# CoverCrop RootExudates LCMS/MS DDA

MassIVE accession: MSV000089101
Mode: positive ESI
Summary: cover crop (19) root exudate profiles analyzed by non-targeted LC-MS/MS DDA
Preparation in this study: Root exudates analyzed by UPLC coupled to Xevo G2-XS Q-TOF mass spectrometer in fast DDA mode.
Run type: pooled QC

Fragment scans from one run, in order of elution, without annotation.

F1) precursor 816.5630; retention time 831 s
115.0810 | 12
335.2193 | 13
372.2400 | 12
386.2004 | 17
457.3751 | 28
535.8716 | 16
611.4805 | 26
617.3417 | 13
664.8657 | 15
700.6231 | 13
703.9913 | 13
704.4415 | 26
734.9407 | 12
743.4268 | 22
745.4736 | 14
767.3361 | 15
772.1373 | 12
781.6115 | 12
794.9924 | 12
798.3416 | 12
816.5618 | 1000

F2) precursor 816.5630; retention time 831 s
117.0908 | 18
225.2646 | 13
281.0524 | 13
369.3647 | 13
400.3709 | 21
407.3066 | 13
458.1495 | 13
473.3622 | 16
583.4897 | 15
605.0209 | 11
703.7173 | 26
775.1906 | 15
781.5582 | 13
816.5606 | 1000

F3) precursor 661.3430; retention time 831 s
85.0645 | 676
124.0863 | 486
179.9458 | 595
194.1209 | 622
205.2005 | 865
215.0882 | 541
233.1704 | 486
239.1500 | 541
285.1799 | 486
375.4074 | 568
431.2830 | 1000
437.3271 | 541
496.5994 | 757
550.3495 | 486
621.4447 | 514
621.4648 | 568
633.3824 | 676

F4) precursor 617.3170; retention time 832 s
97.1046 | 569
116.0465 | 328
262.9968 | 328
267.2720 | 379
278.1915 | 690
381.9940 | 397
447.4331 | 310
491.3053 | 362
497.3948 | 397
498.7663 | 362
538.4719 | 1000

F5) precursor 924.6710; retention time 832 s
127.0459 | 72
129.0611 | 64
145.0479 | 318
235.2424 | 96
239.2427 | 58
271.2595 | 58
271.2766 | 96
313.2764 | 151
327.2886 | 58
349.2542 | 58
397.3014 | 359
401.2857 | 125
401.3032 | 541
403.7523 | 72
405.2839 | 58
415.3068 | 1000
415.3261 | 483
415.3448 | 61
416.3035 | 130
416.3174 | 321
445.1765 | 87
565.5221 | 64
566.5385 | 67
578.3469 | 69
627.2986 | 58
709.5591 | 130
737.7540 | 90
924.6707 | 258

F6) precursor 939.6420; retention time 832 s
300.7246 | 23
460.7453 | 58
528.3884 | 23
546.4448 | 27
549.5113 | 63
557.8683 | 34
626.4104 | 23
808.4739 | 104
823.5856 | 52
826.4225 | 34
837.2007 | 23
875.3719 | 35
894.6385 | 29
939.6357 | 1000

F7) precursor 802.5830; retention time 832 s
89.0622 | 297
99.0813 | 281
117.0909 | 312
118.0931 | 312
119.0518 | 578
124.0878 | 281
124.0949 | 597
175.1361 | 312
186.1315 | 1000
209.1176 | 297
221.1365 | 312
250.9476 | 297
257.2454 | 750
301.2903 | 297
351.2452 | 312
355.0624 | 281
389.2461 | 328
407.2909 | 281
598.4360 | 281
614.4415 | 469
618.3900 | 281
662.7143 | 578
721.9604 | 297
729.5746 | 390
769.6139 | 375
785.5642 | 500

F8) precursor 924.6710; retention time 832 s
97.1089 | 39
109.0288 | 83
145.0466 | 102
145.0551 | 48
212.0973 | 32
231.1591 | 39
253.2489 | 51
397.2920 | 294
401.2855 | 100
415.3042 | 1000
416.3096 | 305
429.3313 | 39
484.3073 | 39
565.5284 | 71
583.5709 | 30
692.5594 | 38
727.5658 | 99
752.0281 | 51
775.8062 | 32
878.3217 | 35
907.6252 | 35

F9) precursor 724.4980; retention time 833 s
257.1806 | 40
435.3115 | 31
511.2809 | 70
557.3505 | 33
567.3417 | 81
568.3113 | 67
599.4768 | 65
605.3893 | 31
623.3829 | 316
624.3807 | 31
624.4025 | 149
625.4095 | 33
661.4185 | 35
661.4564 | 31
662.4290 | 92
662.4708 | 61
670.3451 | 32
679.4513 | 1000
679.5154 | 31
680.4543 | 380
680.4871 | 44
681.4543 | 93

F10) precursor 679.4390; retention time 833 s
133.1002 | 74
235.0163 | 74
314.2165 | 70
355.1151 | 81
383.1261 | 85
383.3242 | 92
400.0021 | 70
439.2036 | 190
477.2838 | 194
496.2586 | 130
511.2621 | 500
511.2863 | 148
512.2737 | 165
567.3218 | 691
567.3406 | 223
568.3130 | 273
568.3291 | 748
575.9037 | 77
605.3689 | 155
605.3953 | 85
606.3752 | 130
607.3800 | 134
608.4077 | 194
621.0328 | 116
623.3854 | 1000
624.3920 | 88
661.4055 | 100
661.4460 | 411

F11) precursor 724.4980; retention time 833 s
313.2662 | 39
506.8694 | 33
563.5392 | 59
567.3338 | 209
623.3724 | 114
623.3882 | 288
624.3677 | 77
624.3998 | 80
625.4033 | 43
626.5898 | 43
661.4380 | 98
662.4479 | 65
679.4513 | 1000
680.4537 | 448
724.4880 | 59

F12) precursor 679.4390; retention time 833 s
193.0562 | 58
252.1961 | 77
350.3210 | 73
431.2809 | 119
440.2073 | 71
495.2588 | 96
511.2671 | 231
511.4487 | 92
549.3149 | 77
551.3275 | 199
567.3289 | 441
568.3281 | 58
568.3525 | 148
585.3444 | 63
605.3828 | 207
606.3787 | 182
607.3827 | 84
623.3868 | 1000
624.3817 | 82
624.4053 | 159
638.3748 | 52
639.3895 | 56
647.4468 | 58
661.4189 | 139
661.4506 | 511
661.4921 | 63
662.4355 | 238
679.4371 | 876

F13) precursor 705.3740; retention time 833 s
115.0756 | 393
117.9564 | 339
165.0841 | 357
186.1281 | 321
212.1702 | 375
235.2130 | 411
237.2548 | 411
328.2056 | 357
329.1633 | 339
342.1548 | 339
431.0905 | 464
475.3534 | 446
493.3437 | 321
519.3505 | 321
550.8342 | 464
583.7742 | 446
588.5809 | 625
638.3539 | 357
663.4531 | 1000
687.6417 | 321
703.4813 | 393

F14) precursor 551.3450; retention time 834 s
221.1543 | 467
254.2504 | 400
380.4046 | 1000
383.1360 | 400
417.2206 | 422
442.1170 | 422
497.2690 | 556
533.3754 | 489

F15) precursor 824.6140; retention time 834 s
89.0761 | 217
117.0927 | 217
118.0950 | 196
175.1343 | 1000
176.1359 | 304
227.2025 | 283
231.1679 | 207
253.2066 | 217
255.2257 | 196
256.2389 | 228
281.1941 | 228
291.2142 | 196
316.2717 | 196
341.3477 | 217
349.2469 | 196
350.2570 | 196
350.2693 | 334
367.2007 | 283
407.3006 | 228
563.5050 | 261
564.4371 | 315
612.4327 | 359
676.4448 | 717

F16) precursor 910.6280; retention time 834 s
100.1113 | 67
146.0550 | 32
313.2731 | 68
327.2582 | 33
397.3048 | 32
416.3120 | 38
431.2043 | 32
551.4869 | 32
563.3219 | 32
640.4108 | 73
786.6381 | 29
799.5405 | 33
821.5499 | 38
829.9232 | 29
884.5167 | 29
910.6357 | 1000

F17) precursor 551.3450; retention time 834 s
111.1180 | 788
141.0543 | 1000
231.2146 | 788
238.1875 | 546
250.0924 | 666
297.2505 | 546
307.3254 | 637
321.0521 | 727
324.2560 | 606
358.0721 | 637
364.2270 | 637
407.3260 | 606
439.1833 | 576
495.2699 | 606
541.0267 | 576

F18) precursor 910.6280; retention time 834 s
117.0833 | 43
191.1260 | 50
235.2039 | 47
294.1801 | 57
312.2672 | 88
313.2684 | 71
371.1184 | 50
409.2359 | 52
415.3163 | 47
416.3160 | 59
447.3594 | 50
505.3304 | 47
551.4924 | 43
554.8505 | 57
556.5330 | 43
557.3892 | 43
582.3821 | 47
682.7020 | 100
702.5528 | 50
780.0259 | 45
794.6246 | 45
796.5364 | 59
825.5665 | 52
839.5687 | 47
849.5774 | 69
849.5980 | 52
865.5120 | 47
910.6155 | 1000

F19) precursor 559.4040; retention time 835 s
134.0906 | 297
233.1756 | 257
279.2424 | 338
353.2784 | 1000
396.7688 | 324
433.3482 | 324
457.2993 | 243
473.6578 | 243
481.4960 | 459
511.4088 | 622

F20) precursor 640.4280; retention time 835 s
133.0931 | 419
275.2687 | 512
279.0951 | 535
313.2794 | 442
339.3061 | 419
375.2811 | 581
384.3231 | 651
495.4522 | 1000
534.5864 | 419
547.6123 | 488
558.9739 | 465
560.4236 | 442
560.4899 | 488
562.4614 | 488
595.5663 | 605
606.4260 | 465
625.7208 | 465
636.3167 | 465
637.9058 | 419

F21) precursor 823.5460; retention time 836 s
131.0758 | 29
167.0126 | 29
175.1321 | 52
177.1660 | 30
179.1018 | 30
224.1827 | 35
273.1950 | 21
275.1740 | 28
291.2271 | 44
292.2264 | 30
300.2057 | 31
349.2547 | 21
369.3732 | 21
464.2988 | 48
487.8600 | 47
498.5362 | 22
527.4013 | 21
553.4380 | 23
596.7547 | 49
597.4662 | 23
619.4341 | 28
652.1505 | 24
654.5029 | 28
685.4194 | 23
751.5970 | 23
805.7212 | 26
816.8372 | 45
823.5392 | 1000

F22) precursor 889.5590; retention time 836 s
247.1506 | 7
368.3024 | 12
430.1058 | 7
491.2858 | 14
536.1246 | 11
546.8266 | 7
598.4370 | 7
612.4066 | 7
621.4072 | 7
672.4527 | 12
674.5056 | 14
723.4767 | 7
728.6143 | 9
772.5618 | 6
803.4864 | 12
808.5914 | 6
815.5510 | 7
846.4175 | 14
855.5538 | 7
861.6096 | 15
871.5023 | 6
873.7983 | 9
882.5316 | 7
889.5557 | 1000

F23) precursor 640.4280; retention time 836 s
109.1096 | 775
113.0597 | 500
118.0901 | 550
210.1653 | 450
336.3184 | 625
374.1993 | 450
425.1302 | 700
505.8173 | 1000
542.5504 | 575
560.3995 | 475
615.4858 | 750

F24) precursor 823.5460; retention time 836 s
87.0216 | 41
99.0806 | 41
101.0949 | 48
115.0685 | 35
139.9080 | 85
142.1250 | 68
175.1299 | 91
175.1389 | 85
201.1143 | 66
204.1101 | 76
204.1487 | 39
232.1317 | 39
233.1774 | 39
262.1978 | 46
280.2663 | 41
299.7312 | 107
349.2590 | 46
441.7393 | 46
536.1004 | 46
616.4826 | 99
663.4499 | 58
710.4587 | 64
737.2240 | 50
742.0153 | 41
770.7558 | 46
778.6465 | 46
805.4990 | 39
823.5481 | 1000

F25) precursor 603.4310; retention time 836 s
177.1111 | 500
195.1300 | 537
321.2443 | 555
322.2466 | 1000
382.3803 | 611
436.8642 | 333
513.2908 | 370
524.3328 | 333

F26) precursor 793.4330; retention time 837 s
95.0806 | 14
117.0906 | 12
125.1377 | 12
175.1303 | 12
175.1379 | 16
195.1474 | 21
378.2709 | 12
399.1998 | 15
416.2582 | 16
425.3078 | 21
437.2780 | 21
443.3439 | 13
493.3072 | 12
495.4872 | 18
538.4155 | 12
547.4720 | 17
571.6790 | 14
593.8748 | 14
639.1442 | 14
640.4389 | 12
658.3969 | 12
712.3625 | 14
765.5368 | 13
775.4477 | 17
779.7668 | 12
780.0084 | 19
793.4400 | 1000

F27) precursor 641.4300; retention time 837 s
89.0638 | 408
117.0921 | 367
195.7864 | 469
262.2548 | 408
299.2776 | 429
320.2635 | 429
322.1024 | 408
431.1978 | 408
501.2397 | 1000
523.4431 | 367
543.5499 | 408
583.1762 | 408
597.5555 | 735

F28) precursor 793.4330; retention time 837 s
79.0683 | 24
313.2684 | 9
347.2107 | 12
371.3919 | 10
384.2647 | 12
391.2320 | 26
448.3023 | 16
460.3327 | 12
487.3429 | 10
493.3800 | 9
537.8002 | 12
539.3512 | 11
545.3698 | 10
669.7615 | 10
671.5167 | 9
673.5602 | 10
748.6394 | 19
753.6705 | 14
775.7749 | 12
793.4396 | 1000

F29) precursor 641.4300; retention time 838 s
133.0900 | 588
175.1273 | 1000
209.1876 | 529
313.2469 | 618
341.1250 | 618
419.9232 | 529
428.5008 | 1000
458.2974 | 529
529.2150 | 618
581.5016 | 912
600.4155 | 706
606.4288 | 618
624.5547 | 559

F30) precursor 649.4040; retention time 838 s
71.0912 | 184
87.0535 | 98
121.1009 | 82
159.1126 | 78
187.0901 | 90
207.0730 | 94
213.1887 | 135
254.2928 | 86
265.2706 | 82
307.2695 | 102
419.2371 | 78
435.3254 | 82
481.2054 | 213
482.2112 | 110
483.2182 | 86
491.2948 | 82
493.3839 | 102
505.3824 | 82
537.2629 | 208
537.2830 | 82
537.5783 | 90
538.2543 | 119
593.3453 | 875
594.3456 | 168
604.4066 | 119
607.4708 | 94
622.4246 | 94
649.4059 | 1000

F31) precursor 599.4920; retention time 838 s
87.0455 | 133
89.0526 | 62
133.0845 | 75
133.0915 | 216
177.1106 | 68
199.1713 | 88
215.1279 | 62
307.2693 | 110
324.2743 | 107
328.2582 | 68
357.1427 | 65
371.2236 | 58
387.2158 | 71
415.2412 | 65
423.2532 | 58
461.2162 | 58
467.4001 | 58
509.3703 | 97
597.2347 | 65
599.4875 | 1000

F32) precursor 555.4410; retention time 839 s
89.0599 | 76
133.0887 | 277
138.0279 | 72
221.1390 | 68
233.1069 | 72
233.1663 | 72
275.1097 | 190
279.0859 | 76
283.1772 | 68
284.2880 | 80
295.1812 | 353
315.1810 | 68
327.2169 | 357
344.3282 | 144
347.1688 | 80
397.3380 | 91
408.0493 | 137
416.2168 | 68
453.1232 | 68
517.3538 | 99
555.4458 | 1000

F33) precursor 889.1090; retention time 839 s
100.1110 | 42
124.0848 | 40
215.1219 | 51
279.2260 | 42
404.3445 | 76
433.2808 | 47
442.7903 | 62
581.5901 | 62
595.4752 | 42
627.1395 | 42
633.3843 | 45
758.4608 | 47
807.9676 | 45
869.2628 | 47
870.4746 | 45
882.0173 | 47
889.1193 | 1000

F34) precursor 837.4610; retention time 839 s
173.1154 | 16
176.1381 | 51
192.1482 | 18
233.1766 | 18
391.4004 | 14
407.3168 | 16
481.3876 | 26
563.0539 | 30
565.5065 | 14
568.4772 | 15
584.4822 | 14
708.4670 | 15
820.6343 | 16
824.8149 | 13
827.5397 | 15
837.4669 | 1000

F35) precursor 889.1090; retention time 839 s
333.2363 | 51
505.6065 | 30
554.2859 | 27
616.3716 | 31
687.4518 | 45
713.9218 | 31
731.2657 | 43
731.8409 | 49
784.5927 | 28
889.1132 | 1000

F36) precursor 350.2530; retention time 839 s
132.0874 | 350
147.1181 | 250
159.0825 | 225
176.1516 | 225
197.1226 | 1000
207.1003 | 350
236.1395 | 225
261.1255 | 275
306.2206 | 263
317.2828 | 263

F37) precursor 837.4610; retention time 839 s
115.0722 | 14
135.1162 | 15
173.1136 | 16
230.1421 | 18
253.2930 | 24
263.1745 | 17
385.3190 | 20
385.9791 | 14
406.2280 | 17
417.7627 | 14
547.4800 | 14
553.4417 | 17
600.9053 | 19
607.5583 | 14
614.3425 | 28
634.7652 | 15
650.0327 | 14
719.5296 | 29
735.7086 | 16
796.3582 | 14
796.9627 | 14
837.4727 | 1000

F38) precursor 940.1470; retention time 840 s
311.3270 | 49
387.1482 | 53
592.8687 | 43
856.3439 | 38
858.9883 | 38
887.9477 | 38
895.5856 | 43
896.4037 | 91
900.9342 | 45
903.3188 | 40
922.7148 | 79
940.1433 | 1000

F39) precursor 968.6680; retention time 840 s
263.1535 | 101
298.7158 | 89
311.3333 | 75
418.3112 | 93
541.4012 | 183
600.7406 | 78
719.5151 | 75
873.3937 | 101
968.6630 | 1000

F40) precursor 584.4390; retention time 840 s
117.0925 | 585
123.1201 | 780
177.1202 | 1000
178.1077 | 512
179.0801 | 439
292.1738 | 561
347.0543 | 463
371.2222 | 463
385.3385 | 537
432.3003 | 439
500.2645 | 610
520.5559 | 512
567.4037 | 439

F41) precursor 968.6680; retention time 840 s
171.1317 | 86
531.4053 | 95
682.6588 | 91
693.4940 | 200
704.9701 | 91
765.7716 | 319
771.8187 | 95
817.0222 | 86
911.6116 | 95
925.0632 | 210
927.5225 | 91
968.6683 | 1000

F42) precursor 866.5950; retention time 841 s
122.0975 | 64
202.1643 | 50
267.0604 | 151
305.2168 | 90
343.0488 | 50
369.3732 | 48
423.3038 | 122
447.8248 | 178
488.1112 | 58
536.2710 | 64
557.7791 | 48
648.4435 | 151
677.4522 | 80
678.4442 | 48
690.9746 | 69
703.4594 | 220
803.5953 | 72
820.4776 | 53
822.5365 | 48
822.6224 | 72
839.5843 | 50
866.5842 | 1000

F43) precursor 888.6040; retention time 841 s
117.0906 | 36
158.1298 | 52
171.1031 | 36
175.1267 | 36
211.0977 | 36
427.3127 | 60
458.6507 | 42
465.3006 | 74
614.7813 | 66
615.3215 | 40
659.8730 | 42
678.4363 | 50
683.1260 | 54
689.6237 | 40
726.5856 | 52
731.5947 | 82
769.6415 | 128
788.4678 | 36
843.7026 | 44
845.6390 | 48
888.6031 | 1000

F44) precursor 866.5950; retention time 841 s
157.1327 | 40
211.1373 | 21
270.7014 | 24
588.4744 | 26
634.4427 | 24
654.4306 | 19
721.6213 | 41
731.9395 | 27
766.9495 | 21
807.1935 | 30
816.0669 | 71
823.9729 | 19
824.5299 | 40
839.5804 | 23
840.5269 | 24
859.6568 | 38
866.5955 | 1000

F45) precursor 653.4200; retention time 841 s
88.0769 | 97
292.2761 | 65
327.1894 | 81
380.3217 | 58
401.3345 | 132
426.3990 | 58
440.1588 | 87
566.3065 | 94
590.4583 | 61
608.3701 | 58
611.5130 | 226
635.6660 | 65
636.6233 | 68
653.4291 | 1000

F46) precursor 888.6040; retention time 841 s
233.1787 | 41
235.2512 | 70
273.1655 | 52
542.3663 | 37
562.4825 | 37
620.1973 | 43
634.3303 | 52
655.3146 | 41
674.4783 | 47
731.4643 | 76
751.3282 | 41
825.5720 | 41
848.9659 | 45
888.6072 | 1000

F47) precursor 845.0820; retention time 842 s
101.1164 | 22
113.0564 | 20
243.1474 | 18
254.8100 | 32
411.3329 | 32
501.4047 | 20
509.6749 | 32
574.3976 | 18
745.3038 | 36
755.2618 | 18
769.5855 | 20
828.4933 | 19
837.8058 | 22
845.0825 | 1000

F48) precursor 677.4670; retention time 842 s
108.0816 | 535
201.1503 | 628
305.1540 | 465
398.3315 | 465
400.2539 | 628
421.2363 | 465
435.2962 | 628
510.3504 | 535
573.3296 | 511
602.9405 | 721
633.3845 | 1000
637.4254 | 488
669.9490 | 558

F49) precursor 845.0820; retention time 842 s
255.2340 | 34
288.2186 | 29
329.1573 | 35
428.8330 | 26
581.3790 | 54
630.5026 | 21
717.4987 | 21
793.5450 | 28
826.1100 | 22
827.6434 | 22
835.5715 | 19
845.0814 | 1000

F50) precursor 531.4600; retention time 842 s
114.1253 | 342
123.0922 | 317
139.1021 | 241
191.1826 | 228
247.1688 | 228
343.1845 | 709
431.4231 | 494
462.0484 | 418
497.3264 | 253
502.8702 | 1000

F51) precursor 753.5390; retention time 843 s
157.1003 | 476
167.0361 | 667
171.1103 | 429
237.1437 | 548
292.1264 | 548
372.2400 | 500
415.1795 | 714
464.1763 | 976
551.2834 | 1000
585.2495 | 476
611.4197 | 667
623.1408 | 429
655.5469 | 762
661.4280 | 548
669.3774 | 524
733.6013 | 595
